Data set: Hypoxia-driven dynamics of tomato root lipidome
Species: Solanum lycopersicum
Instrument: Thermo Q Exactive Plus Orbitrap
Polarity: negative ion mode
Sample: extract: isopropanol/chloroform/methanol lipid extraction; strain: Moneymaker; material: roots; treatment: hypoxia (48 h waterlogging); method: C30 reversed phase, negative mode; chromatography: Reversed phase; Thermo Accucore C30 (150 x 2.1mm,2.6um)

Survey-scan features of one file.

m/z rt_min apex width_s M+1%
220.8771 38.48 6.3e5 23 -
219.8782 38.48 5.8e5 25 -
222.8778 38.50 8.2e5 26 -
258.9008 38.58 3.7e6 30 -
100.9322 38.58 3.6e6 10 -
200.8582 38.58 1.6e6 33 -
159.9746 38.58 1.0e6 44 9
113.9249 38.58 7.6e5 16 -
274.8959 38.58 7.3e5 16 -
259.9007 38.61 7.7e5 28 8
133.9224 38.61 7.1e5 16 -
144.9223 38.63 1.6e7 39 -
145.9225 38.63 1.9e6 104 -
149.9358 38.63 1.0e6 61 -
142.9279 38.63 8.1e5 30 -
335.9123 38.63 5.6e5 47 22
113.9249 38.70 7.3e5 4 -
133.9224 38.70 6.4e5 12 -
113.9249 38.81 7.3e5 12 -
133.9224 38.85 5.4e5 5 -
113.9249 38.96 6.4e5 8 -
133.9223 38.96 5.0e5 4 -
142.9279 38.97 6.5e5 49 -
144.9223 39.09 1.3e7 17 -
100.9322 39.09 2.4e6 2 -
133.9224 39.11 5.1e5 7 -
116.9272 39.24 6.5e6 49 -
100.9322 39.24 2.4e6 2 -
144.9223 39.32 1.1e7 27 -
113.9249 39.41 5.4e5 9 -
100.9322 39.48 2.1e6 3 -
100.9322 39.62 1.9e6 4 -
149.9358 39.66 7.4e5 13 -
113.9249 39.69 5.1e5 9 -
100.9322 39.93 1.9e6 6 -
100.9322 39.99 1.9e6 2 -
100.9322 40.04 2.2e6 4 -
144.9223 40.07 1.3e7 23 -
100.9322 40.16 2.9e6 7 -
113.9249 40.16 7.0e5 6 -
